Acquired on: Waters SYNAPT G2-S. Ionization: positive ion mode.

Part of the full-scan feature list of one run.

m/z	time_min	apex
170.1180	11.20	2.8e2
180.1035	11.20	2.5e2
480.1036	11.28	9.3e2
266.1221	11.28	9.3e2
138.0916	11.28	5.9e2
225.1589	11.28	4.3e2
280.1898	11.28	4.3e2
181.1337	11.28	3.6e2
105.0340	11.28	3.5e2
148.0967	11.28	3.2e2
311.2031	11.28	2.7e2
514.5331	11.34	6.1e2
429.2354	11.34	5.6e2
371.0985	11.34	5.2e2
512.4149	11.34	5.2e2
340.1913	11.34	3.6e2
253.1415	11.34	3.6e2
600.4672	11.34	2.8e2
356.1905	11.42	9.3e2
751.2218	11.42	8.1e2
228.0872	11.42	4.7e2
354.1737	11.42	4.5e2
710.2036	11.42	3.9e2
158.9578	11.42	3.5e2
168.0468	11.42	3.3e2
802.2406	11.42	2.7e2
122.9805	11.42	2.6e2
177.1241	11.47	9.0e2
297.1439	11.47	9.0e2
613.1798	11.47	7.1e2
675.7723	11.47	6.8e2
327.2015	11.47	6.4e2
170.1364	11.47	5.5e2
359.1222	11.47	5.2e2
177.1118	11.47	5.1e2
251.1750	11.47	3.5e2
515.5351	11.47	3.5e2
354.2845	11.47	3.4e2
489.0533	11.47	3.3e2
298.2195	11.47	2.9e2
207.1489	11.47	2.3e2
340.1964	11.53	1.1e3
176.8752	11.53	6.8e2
237.1964	11.53	6.1e2
248.1615	11.53	5.2e2
151.8618	11.53	4.4e2
223.0626	11.53	4.1e2
457.2737	11.53	3.8e2
246.1564	11.53	3.6e2
400.2194	11.53	3.3e2
519.1379	11.53	2.6e2
644.4896	11.53	2.5e2
670.1759	11.61	1.2e3
429.2391	11.61	8.4e2
206.1177	11.61	7.6e2
307.2027	11.61	5.1e2
235.9125	11.61	4.2e2
239.1488	11.61	3.4e2
252.1224	11.61	2.8e2
233.1622	11.61	2.7e2
236.1638	11.61	2.6e2
266.9981	11.67	7.0e2
283.1714	11.67	6.2e2
322.2104	11.67	6.2e2
371.3254	11.67	4.9e2
206.6524	11.67	4.9e2
324.3248	11.67	4.4e2
326.9637	11.67	4.3e2
284.3317	11.75	1.1e3
282.1543	11.75	9.8e2
468.3856	11.75	4.8e2
838.2366	11.75	4.4e2
343.9909	11.75	4.3e2
111.0750	11.81	8.4e2
343.2318	11.81	4.9e2
556.4382	11.81	4.6e2
261.1327	11.81	4.5e2
166.0863	11.81	4.1e2
384.2201	11.81	3.9e2
665.7847	11.81	3.8e2
130.0505	11.89	9.4e2
241.2352	11.89	8.6e2
327.1989	11.89	8.1e2
272.1715	11.89	6.0e2
206.1378	11.89	4.8e2
343.0136	11.89	4.4e2
200.1279	11.89	4.1e2
338.1446	11.89	3.9e2
112.8960	11.89	2.7e2
299.1626	11.89	2.2e2
612.1884	11.95	7.7e2
170.1170	11.95	4.8e2
253.1445	11.95	3.1e2
476.3064	11.95	3.1e2
149.0958	11.95	2.9e2
836.2178	12.00	7.8e2
178.1438	12.00	6.8e2
195.1129	12.00	5.4e2
763.2032	12.00	5.3e2
799.2454	12.00	4.7e2
664.4619	12.00	4.6e2
407.3341	12.00	4.0e2
399.2480	12.00	3.5e2
164.0921	12.00	3.4e2
343.2997	12.00	3.4e2
280.1362	12.00	3.4e2
144.1020	12.00	3.3e2
787.5973	12.00	2.9e2
122.9561	12.00	2.8e2
399.3578	12.00	2.7e2
688.2025	12.08	9.6e2
209.1650	12.08	8.4e2
401.2352	12.08	6.4e2
187.1443	12.08	4.0e2
234.1838	12.08	3.9e2
236.1493	12.08	3.9e2
214.2543	12.08	3.8e2
299.0206	12.08	3.8e2
343.0162	12.08	3.7e2
608.3813	12.08	3.7e2
520.3321	12.08	3.2e2
427.3887	12.08	2.5e2
137.0457	12.08	2.2e2
134.1178	12.14	1.2e3
121.0399	12.14	7.5e2
722.5112	12.14	7.3e2
210.1572	12.14	6.3e2
306.3029	12.14	4.4e2
184.1701	12.14	3.7e2
285.3333	12.14	3.6e2
397.2533	12.14	3.3e2
480.7755	12.22	5.8e2
309.1857	12.22	4.2e2
251.0454	12.22	4.0e2
197.1286	12.22	3.6e2
309.1637	12.22	2.9e2
348.3235	12.28	5.6e2
325.2126	12.28	4.7e2
180.1024	12.28	3.7e2
489.2868	12.28	3.7e2
182.0818	12.28	3.3e2
174.9723	12.28	2.2e2
237.1585	12.36	4.2e2
506.2779	12.36	3.5e2
130.0501	12.42	8.5e2
166.1593	12.42	5.6e2
220.9900	12.42	4.9e2
239.1458	12.42	4.1e2
178.0043	12.42	3.7e2
164.1281	12.42	3.5e2
223.0095	12.42	3.3e2
120.1017	12.42	3.2e2
424.3627	12.42	3.1e2
539.1615	12.42	2.0e2
357.0663	12.47	9.2e2
375.0981	12.47	7.9e2
322.2117	12.47	5.8e2
170.1289	12.47	5.5e2
265.0339	12.47	5.1e2
324.3225	12.47	4.8e2
280.0955	12.47	4.5e2
360.0259	12.47	4.3e2
451.3611	12.47	3.3e2
786.5988	12.47	3.2e2
356.9886	12.47	2.6e2
259.2826	12.47	2.6e2
145.1000	12.47	2.5e2
253.1907	12.47	2.3e2
139.0504	12.55	8.3e2
721.5152	12.55	4.8e2
199.1797	12.55	4.3e2
224.1645	12.55	4.3e2
163.0756	12.55	3.6e2
503.1036	12.61	4.9e2
371.0638	12.61	4.6e2
211.9130	12.61	2.9e2
328.2065	12.61	2.8e2
306.3070	12.61	2.6e2
175.1478	12.61	2.5e2
763.2065	12.69	6.8e2
601.3307	12.69	5.8e2
237.1966	12.69	5.0e2
219.1868	12.69	4.2e2
212.1641	12.69	4.0e2
122.9565	12.69	3.7e2
383.0651	12.69	3.6e2
764.2201	12.69	3.2e2
182.1181	12.69	3.0e2
222.1693	12.69	2.3e2
298.1850	12.75	4.9e2
710.2025	12.75	4.7e2
153.0910	12.75	4.3e2
402.0732	12.75	4.0e2
249.1946	12.75	3.9e2
118.0654	12.75	3.0e2
550.3414	12.75	3.0e2
182.9878	12.75	2.9e2
197.1286	12.75	2.7e2
210.0878	12.83	7.7e2
158.9519	12.83	6.6e2
250.0930	12.83	5.9e2
198.9172	12.83	4.6e2
290.1742	12.83	4.5e2
801.2464	12.83	3.8e2
640.7225	12.83	3.5e2
403.0708	12.83	2.9e2
122.0813	12.83	2.6e2
146.9814	12.89	8.0e2
307.2016	12.89	6.7e2
427.3880	12.89	3.0e2
109.1014	12.89	2.7e2
135.0802	12.89	2.7e2
167.1093	12.89	2.6e2
168.0475	12.95	3.2e2
192.1213	12.95	3.0e2
252.1225	12.95	3.0e2
297.2161	13.02	1.0e3
324.3239	13.02	3.9e2
175.1327	13.02	2.8e2
296.2941	13.08	6.4e2
283.0118	13.08	4.6e2
239.1485	13.08	4.6e2
614.1758	13.08	4.4e2
375.9977	13.08	4.2e2
239.1143	13.08	4.1e2
764.2115	13.08	3.8e2
431.0833	13.08	2.8e2
751.2262	13.16	7.0e2
613.1714	13.16	5.5e2
248.1592	13.16	4.2e2
178.0046	13.16	3.3e2
285.3342	13.16	3.1e2
148.0971	13.16	3.1e2
252.1700	13.22	8.8e2
233.9546	13.22	6.4e2
538.1623	13.22	4.4e2
701.4044	13.22	2.8e2
613.1782	13.30	7.2e2
479.0464	13.30	3.7e2
838.2302	13.30	3.2e2
107.0859	13.30	3.0e2
250.1815	13.30	3.0e2
196.1324	13.30	2.7e2
209.9151	13.30	2.4e2
380.2950	13.30	2.3e2
284.3327	13.36	9.4e2
154.0867	13.36	4.9e2
236.1487	13.36	3.3e2
246.1804	13.36	2.7e2
225.1928	13.41	6.6e2
283.1732	13.41	5.4e2
163.0754	13.41	4.3e2
273.1668	13.41	4.2e2
837.2154	13.41	3.1e2
360.0259	13.41	3.0e2
752.2329	13.41	2.7e2
323.1950	13.49	7.0e2
221.0846	13.49	4.1e2
287.1640	13.49	3.7e2
122.9568	13.49	3.3e2
129.1024	13.49	3.0e2
347.3131	13.49	2.6e2
127.0729	13.55	6.9e2
265.0360	13.55	5.6e2
192.1385	13.55	5.2e2
251.0418	13.55	5.2e2
429.0900	13.55	4.5e2
252.1254	13.55	4.2e2
253.1445	13.55	4.0e2
170.1195	13.55	3.9e2
151.0964	13.55	3.3e2
182.9862	13.55	3.3e2
401.0319	13.55	3.2e2
254.1378	13.55	3.0e2
158.1539	13.55	2.5e2
837.2415	13.63	6.1e2
179.1171	13.63	3.7e2
176.1270	13.63	3.4e2
231.2502	13.63	3.4e2
281.1837	13.63	3.3e2
489.2903	13.63	3.0e2
139.9509	13.63	2.5e2
227.1830	13.69	1.0e3
223.0452	13.69	6.7e2
327.0771	13.69	3.7e2
164.1062	13.69	3.5e2
169.9925	13.69	2.7e2
430.2425	13.69	2.6e2
590.3030	13.69	2.4e2
226.1436	13.77	9.1e2
689.1987	13.77	7.8e2
693.1770	13.77	3.2e2
600.4653	13.77	2.9e2
180.1010	13.77	2.7e2
141.9669	13.77	2.3e2
171.9775	13.83	4.1e2
236.1641	13.83	4.0e2
495.0217	13.83	3.8e2
206.1293	13.83	3.7e2
170.1374	13.83	3.6e2
125.0600	13.83	3.6e2
225.1455	13.83	3.2e2
165.0868	13.83	3.2e2
451.3652	13.83	2.0e2
298.0234	13.88	8.4e2
415.0370	13.88	8.2e2
154.9830	13.88	6.6e2
239.1466	13.88	5.8e2
356.9862	13.88	5.2e2
153.0909	13.88	4.1e2
614.1828	13.88	3.2e2
399.3561	13.88	3.0e2
608.3840	13.88	2.6e2
297.2165	13.96	9.8e2
219.0500	13.96	6.8e2
371.2264	13.96	5.4e2
196.8797	13.96	4.3e2
238.1794	13.96	4.0e2
237.2325	13.96	2.8e2
228.0891	14.02	1.0e3
307.0474	14.02	9.1e2
445.2631	14.02	6.4e2
402.0764	14.02	6.0e2
200.1282	14.02	5.6e2
401.2319	14.02	5.6e2
158.9589	14.02	5.3e2
376.9951	14.02	4.4e2
375.9979	14.02	4.1e2
242.2839	14.02	4.0e2
191.0193	14.02	3.9e2
166.0868	14.02	3.3e2
206.0355	14.10	8.3e2
195.1235	14.10	5.1e2
181.9985	14.10	4.5e2
163.9886	14.10	3.1e2
305.1864	14.10	2.5e2
182.0805	14.10	2.4e2
220.9905	14.16	6.6e2
133.1003	14.16	6.2e2
418.0498	14.16	3.6e2
279.0110	14.24	7.4e2
133.0975	14.24	7.1e2
115.0864	14.24	4.8e2
235.1690	14.24	3.8e2
384.0623	14.24	3.6e2
209.2009	14.24	3.5e2
223.0627	14.24	3.3e2
550.3393	14.24	3.1e2
371.0996	14.24	2.9e2
211.9104	14.24	2.5e2
327.2020	14.30	6.2e2
375.0966	14.30	6.1e2
359.1241	14.30	4.2e2
223.0088	14.30	3.0e2
122.0813	14.30	3.0e2
265.0007	14.35	8.5e2
195.0136	14.35	5.4e2
152.0715	14.35	3.7e2
180.1035	14.35	3.4e2
122.9564	14.35	3.4e2
199.9730	14.35	3.1e2
383.0607	14.43	1.1e3
173.1288	14.43	3.0e2
365.0479	14.43	2.5e2
296.1693	14.49	1.1e3
157.9617	14.49	1.1e3
158.0918	14.49	5.4e2
763.2222	14.49	5.2e2
158.9598	14.49	4.8e2
119.0897	14.49	4.1e2
226.1071	14.49	1.9e2
229.1525	14.57	3.8e2
219.1871	14.57	3.7e2
220.1686	14.57	3.6e2
788.6061	14.57	3.0e2
134.1186	14.63	7.3e2
358.3049	14.63	7.2e2
360.1846	14.63	4.9e2
117.1020	14.63	3.4e2
118.0661	14.63	2.9e2
224.1639	14.71	4.7e2
279.0070	14.71	4.1e2
217.1032	14.71	3.6e2
125.1074	14.71	3.5e2
172.9744	14.71	3.3e2
129.1024	14.71	3.2e2
182.9897	14.71	2.8e2
206.1390	14.71	2.8e2
193.1321	14.77	4.7e2
111.0920	14.77	4.2e2
400.0357	14.77	4.2e2
506.3135	14.77	3.3e2
280.1876	14.77	3.2e2
140.9478	14.77	3.0e2
184.9930	14.82	7.9e2
419.0428	14.82	6.6e2
429.2432	14.82	6.6e2
340.1945	14.82	5.7e2
254.1400	14.82	4.3e2
399.2489	14.82	4.0e2
